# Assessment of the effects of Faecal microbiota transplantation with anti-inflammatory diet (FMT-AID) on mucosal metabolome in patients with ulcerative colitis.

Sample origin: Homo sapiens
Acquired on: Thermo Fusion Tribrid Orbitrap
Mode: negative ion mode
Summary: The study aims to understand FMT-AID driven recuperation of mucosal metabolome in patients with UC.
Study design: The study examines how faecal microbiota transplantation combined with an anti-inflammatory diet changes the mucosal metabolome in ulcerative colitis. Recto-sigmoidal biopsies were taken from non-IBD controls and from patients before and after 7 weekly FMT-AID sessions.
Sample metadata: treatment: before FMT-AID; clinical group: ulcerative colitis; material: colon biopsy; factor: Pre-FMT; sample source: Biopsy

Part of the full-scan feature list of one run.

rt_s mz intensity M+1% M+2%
127 117.0073 1.1e4 - -
127 286.0143 1.1e4 - -
128 271.0574 3.6e4 - -
128 268.0441 3.3e4 - -
128 212.9807 2.5e4 - -
128 221.0780 1.9e4 - -
128 331.0285 1.7e4 - -
128 295.0226 1.5e4 - -
128 297.0383 1.2e4 - -
128 241.8922 1.1e4 - -
128 162.9338 1.0e4 - -
128 100.0038 8.2e3 - -
128 161.0262 7.5e3 - -
128 186.9037 6.9e3 - -
130 185.0068 6.2e4 - -
130 99.0086 5.2e4 - -
130 261.9419 4.6e4 - -
130 255.0123 2.0e4 - -
130 329.0128 1.5e4 - -
130 151.0049 1.4e4 - -
130 175.0723 1.4e4 - -
130 235.0395 1.3e4 - -
130 234.9531 1.2e4 - -
130 312.9491 1.2e4 - -
130 115.0061 1.1e4 - -
130 236.9783 1.1e4 - -
130 214.9963 1.1e4 - -
130 115.0169 1.0e4 - -
130 233.9469 9.9e3 - -
130 174.9779 9.3e3 - -
130 196.9851 8.9e3 - -
130 290.0884 8.2e3 - -
130 101.0050 7.5e3 - -
130 283.9028 7.2e3 - -
132 182.9911 1.2e5 6 -
132 71.0137 1.2e5 - -
132 231.0148 3.6e4 - -
132 161.0091 3.1e4 - -
132 200.9717 2.5e4 - -
132 151.0459 2.5e4 - -
132 291.0349 2.4e4 - -
132 206.9888 2.2e4 - -
132 365.0353 1.7e4 - -
132 216.9446 1.7e4 - -
132 236.9688 1.5e4 - -
132 305.9318 1.4e4 - -
132 234.9626 1.1e4 - -
132 199.9813 1.1e4 - -
132 118.9985 1.1e4 - -
132 252.9968 1.0e4 - -
132 176.0022 8.6e3 - -
134 269.0529 3.3e4 - -
134 108.0202 3.1e4 - -
134 362.0924 1.8e4 - -
134 144.0301 1.6e4 - -
134 257.0893 1.5e4 - -
134 303.0949 1.5e4 - -
134 170.0458 1.5e4 - -
134 114.9898 1.3e4 - -
134 277.9369 1.2e4 - -
134 115.0057 1.2e4 - -
134 172.9623 9.3e3 - -
134 116.9145 7.6e3 - -
134 242.1763 7.1e3 - -
134 98.9489 6.5e3 - -
135 152.0231 8.6e4 - -
135 302.0508 6.6e4 - -
135 250.9515 6.5e4 - -
135 249.0031 5.7e4 - -
135 303.0597 5.1e4 - -
135 351.1128 4.9e4 - -
135 280.9843 4.4e4 - -
135 289.0193 4.2e4 - -
135 244.9617 3.6e4 - -
135 204.0336 3.5e4 - -
135 325.0415 3.3e4 - -
135 267.0373 3.3e4 - -
135 287.0012 2.0e4 - -
135 270.9852 1.9e4 - -
135 214.9289 1.5e4 - -
135 248.9937 1.3e4 - -
135 150.0182 8.9e3 - -
135 187.0029 8.5e3 - -
137 214.0218 1.1e5 - -
137 375.0260 6.6e4 - -
137 270.9756 2.6e4 - -
137 358.0471 2.0e4 - -
137 250.9788 1.9e4 - -
137 236.0039 1.8e4 - -
137 327.9982 1.2e4 - -
137 165.0403 9.9e3 - -
137 99.0450 9.1e3 - -
137 216.9190 7.0e3 - -
137 374.1098 6.9e3 - -
137 275.0886 6.2e3 - -
139 393.0617 1.0e4 - -
139 103.9200 7.1e3 - -
141 383.1145 3.2e4 - -
141 399.0790 1.2e4 - -
141 114.0559 6.5e3 - -
143 166.0145 4.8e4 - -
143 360.1526 1.5e4 - -
143 352.1139 7.3e3 - -
143 234.9773 6.3e3 - -
144 361.0891 1.1e5 - -
144 383.1226 7.6e4 18 -
144 300.0256 2.1e4 - -
144 378.0121 1.8e4 - -
144 456.0838 1.5e4 - -
144 295.0936 8.0e3 - -
146 171.0274 9.7e4 - -
146 310.0247 4.9e4 - -
146 316.0415 4.4e4 - -
146 247.9625 4.0e4 - -
146 232.9981 3.9e4 - -
146 157.0141 1.8e4 - -
146 185.9625 1.1e4 - -
146 297.1194 8.6e3 - -
146 297.9451 8.2e3 - -
146 202.9652 7.7e3 - -
146 325.9971 7.3e3 - -
148 395.0958 1.2e5 17 -
148 424.1364 4.3e4 - -
148 523.0533 1.8e4 - -
148 324.9890 1.6e4 - -
148 307.0553 1.6e4 - -
148 89.0150 1.5e4 - -
148 196.0615 1.2e4 - -
148 333.0518 1.1e4 - -
148 89.0258 1.1e4 - -
148 446.1183 9.5e3 - -
148 384.0292 8.8e3 - -
148 305.9997 6.6e3 - -
150 347.1097 8.1e4 12 -
150 88.0402 7.8e4 - -
150 191.9462 1.9e4 - -
150 306.0684 1.0e4 - -
150 182.0458 8.2e3 - -
150 112.0038 7.8e3 - -
150 386.9945 7.5e3 - -
151 198.0384 5.2e4 - -
151 289.0763 4.3e4 - -
151 243.0209 3.4e4 - -
151 554.1236 2.8e4 - -
151 260.0088 1.7e4 - -
151 259.0573 1.4e4 - -
151 289.0835 1.2e4 - -
151 385.9692 9.2e3 - -
151 279.0465 8.8e3 - -
151 392.0770 7.1e3 - -
151 381.0551 6.7e3 - -
151 190.9906 6.2e3 - -
153 130.0872 5.6e4 - -
153 200.0565 5.4e4 - -
153 289.0775 5.3e4 - -
153 244.0596 5.0e4 - -
153 110.0246 4.8e4 - -
153 243.0690 4.2e4 16 43
153 331.0785 3.7e4 - -
153 289.0602 3.3e4 - -
153 289.0563 3.0e4 - -
153 243.0566 2.9e4 - -
153 342.9874 2.5e4 - -
153 299.1348 2.5e4 - -
153 243.0535 2.3e4 - -
153 349.0890 1.9e4 - -
153 333.0320 1.9e4 - -
153 594.1794 1.2e4 - -
153 335.0734 1.1e4 - -
153 327.0239 1.1e4 - -
153 317.0632 1.1e4 - -
153 243.0744 1.1e4 - -
153 89.0337 1.1e4 - -
153 377.9559 9.1e3 - -
153 177.0210 7.9e3 - -
153 385.9894 7.9e3 - -
153 243.0981 7.8e3 - -
153 72.2674 7.7e3 - -
153 66.1430 7.3e3 - -
153 289.1137 6.9e3 - -
155 387.9848 1.1e5 - -
155 290.0655 4.7e4 - -
155 152.0352 2.8e4 - -
155 540.0436 2.5e4 - -
155 333.0578 2.5e4 - -
155 361.9976 1.6e4 - -
155 72.2667 1.5e4 - -
155 275.0521 1.4e4 - -
155 260.0452 1.1e4 - -
155 347.0267 9.8e3 - -
155 359.0039 9.6e3 - -
155 495.1178 9.5e3 - -
155 350.9951 9.5e3 - -
155 347.0733 8.0e3 - -
155 280.0362 7.3e3 - -
157 473.0741 6.0e4 20 -
157 289.0143 3.9e4 - -
157 289.1197 3.9e4 - -
157 243.1024 3.4e4 - -
157 269.0589 3.4e4 - -
157 373.0203 2.8e4 - -
157 487.1321 1.9e4 - -
157 289.0807 1.8e4 - -
157 441.0077 1.5e4 - -
157 419.0259 1.5e4 - -
157 409.0267 1.4e4 - -
157 289.0529 1.3e4 - -
157 289.1263 1.3e4 - -
157 363.0117 1.1e4 - -
157 243.1073 1.1e4 - -
157 243.0506 1.0e4 - -
157 376.0293 9.3e3 - -
157 388.0998 9.0e3 - -
157 430.9992 8.4e3 - -
157 289.0893 8.0e3 - -
157 359.0315 7.4e3 - -
157 303.0432 7.3e3 - -
159 275.0101 5.3e4 - -
159 418.0920 4.9e4 - -
159 406.1045 2.7e4 - -
159 276.0177 2.3e4 - -
159 140.0352 2.3e4 - -
159 278.0181 2.0e4 - -
159 243.0719 1.6e4 - -
159 284.0257 1.4e4 - -
159 541.0615 1.3e4 - -
159 360.0990 1.2e4 - -
159 268.0625 8.9e3 - -
159 374.1569 7.1e3 - -
159 290.3814 6.7e3 - -
159 287.7634 6.5e3 - -
160 321.0154 4.4e4 - -
160 173.5382 3.7e4 - -
160 455.9723 2.2e4 - -
160 389.0028 1.3e4 - -
160 370.9978 1.2e4 - -
160 388.9879 1.1e4 - -
160 342.9972 8.1e3 - -
160 116.9421 7.8e3 - -
160 231.0201 7.8e3 - -
160 342.9597 7.3e3 - -
160 110.9756 7.1e3 - -
160 173.1183 7.0e3 - -
160 75.0156 6.5e3 - -
162 90.9934 2.4e4 - -
162 226.9276 1.7e4 - -
162 326.9719 1.0e4 - -
162 147.0661 6.6e3 - -
162 375.0140 6.4e3 - -
164 88.9879 8.2e4 - -
164 184.9857 3.7e4 - -
164 161.0262 7.9e3 - -
164 139.0035 6.9e3 - -
166 357.9243 2.2e4 - -
166 437.9673 1.8e4 - -
166 196.9853 1.4e4 - -
167 189.0212 1.3e4 - -
167 142.9137 1.1e4 - -
167 150.0262 1.1e4 - -
167 283.9028 1.0e4 - -
167 168.9811 1.0e4 - -
169 186.9037 2.4e4 - -
169 232.9446 1.2e4 - -
169 178.8804 7.7e3 - -
169 199.0013 6.8e3 - -
169 166.0590 6.7e3 - -
169 159.0298 6.1e3 - -
171 91.0018 3.4e4 - -
171 303.9811 2.9e4 - -
171 157.9009 2.7e4 - -
171 281.9502 2.3e4 - -
171 235.9446 1.6e4 - -
171 318.9457 1.3e4 - -
171 422.0878 9.7e3 - -
171 202.9158 8.7e3 - -
173 242.0106 1.3e5 7 -
173 198.9364 6.0e4 - -
173 130.0331 3.0e4 - -
173 309.9981 2.2e4 - -
173 159.8938 1.3e4 - -
173 234.9774 8.7e3 - -
173 176.9521 8.2e3 - -
173 112.0039 7.8e3 - -
173 259.0009 7.7e3 - -
173 442.2675 7.1e3 - -
173 176.0188 6.9e3 - -
173 312.9493 6.5e3 - -
173 528.2787 6.3e3 - -
174 72.9929 4.5e4 - -
174 204.9425 4.1e4 - -
174 151.0226 2.6e4 - -
174 146.9232 2.2e4 - -
174 293.9726 1.3e4 - -
174 231.9817 1.2e4 - -
174 371.9685 1.2e4 - -
174 208.9346 1.1e4 - -
174 229.0831 9.9e3 - -
174 171.9469 7.3e3 - -
174 106.0225 6.9e3 - -
174 132.8677 6.6e3 - -
176 303.0836 8.2e4 15 -
176 336.0605 3.0e4 - -
176 232.9981 2.9e4 - -
176 186.9295 2.8e4 - -
176 197.0316 2.1e4 - -
176 133.0505 1.3e4 - -
176 305.9318 1.3e4 - -
176 160.8926 1.2e4 - -
176 325.0655 1.1e4 - -
176 144.1029 9.7e3 - -
176 170.9414 9.0e3 - -
176 286.1047 8.8e3 - -
176 157.0869 8.2e3 - -
176 188.0177 7.1e3 - -
176 309.8797 6.8e3 - -
176 155.0713 6.7e3 - -
176 127.0035 6.1e3 - -
176 307.8562 6.1e3 - -
178 171.0274 8.3e4 - -
178 104.0432 3.4e4 - -
178 247.9626 2.7e4 - -
178 285.0730 1.9e4 - -
178 89.0151 1.8e4 - -
178 104.9537 1.4e4 - -
178 185.9626 1.3e4 - -
178 300.9856 1.1e4 - -
178 239.0150 1.1e4 - -
178 251.9383 1.0e4 - -
178 116.9145 9.1e3 - -
178 161.8940 8.1e3 - -
178 103.0285 7.5e3 - -
178 142.9531 7.4e3 - -
178 175.0419 7.3e3 - -
180 90.9940 4.4e4 - -
180 142.9961 2.9e4 - -
180 228.9967 2.7e4 - -
180 104.0207 2.4e4 - -
180 112.9991 2.0e4 - -
180 203.9461 1.9e4 - -
180 126.0307 1.8e4 - -
180 254.9171 1.2e4 - -
180 248.9096 9.7e3 - -
180 155.8740 9.6e3 - -
180 215.0674 9.4e3 - -
180 126.9049 8.8e3 - -
180 320.8865 7.7e3 - -
180 192.0137 6.8e3 - -
180 112.9723 6.6e3 - -
182 105.0171 4.2e4 - -
182 146.9385 3.2e4 - -
182 179.9362 2.1e4 - -
182 173.0067 2.1e4 - -
182 291.8652 1.8e4 - -
182 258.0055 1.4e4 - -
182 232.9351 9.1e3 - -
182 158.8930 8.6e3 - -
182 136.0331 8.2e3 - -
183 226.9181 4.0e4 - -
183 258.9162 1.4e4 - -
183 99.0450 1.2e4 - -
183 143.9327 1.0e4 - -
183 180.9125 8.8e3 - -
183 196.9411 8.7e3 - -
183 256.1305 8.4e3 - -
183 103.9200 6.5e3 - -
183 291.8746 6.4e3 - -
185 164.9569 5.1e4 - -
185 246.8866 2.1e4 - -
185 129.9362 1.9e4 - -
185 241.8921 1.6e4 - -
185 232.0287 1.1e4 - -
185 446.9061 1.0e4 - -
185 227.8944 9.6e3 - -
185 164.8954 8.4e3 - -
185 188.0928 7.4e3 - -
185 163.8973 7.1e3 - -
185 102.9486 6.7e3 - -
185 173.1183 6.6e3 - -
185 148.9389 6.2e3 - -
187 164.9474 7.2e4 - -
187 190.9284 6.7e4 - -
187 146.9232 3.2e4 - -
187 309.0222 2.3e4 - -
187 204.9667 1.6e4 - -
187 248.9189 1.1e4 - -
187 98.9642 9.8e3 - -
187 139.0035 7.1e3 - -
187 229.0331 6.8e3 - -
187 202.0721 6.4e3 - -
189 91.0126 3.6e4 - -
189 339.9923 1.7e4 - -
189 190.0721 1.1e4 - -
189 102.9332 8.8e3 - -
189 143.9353 8.6e3 - -
189 296.9842 6.6e3 - -
190 207.0147 9.6e4 - -
190 361.0908 5.1e4 - -
190 360.9708 2.3e4 - -
190 655.1091 2.2e4 - -
190 248.9001 2.2e4 - -
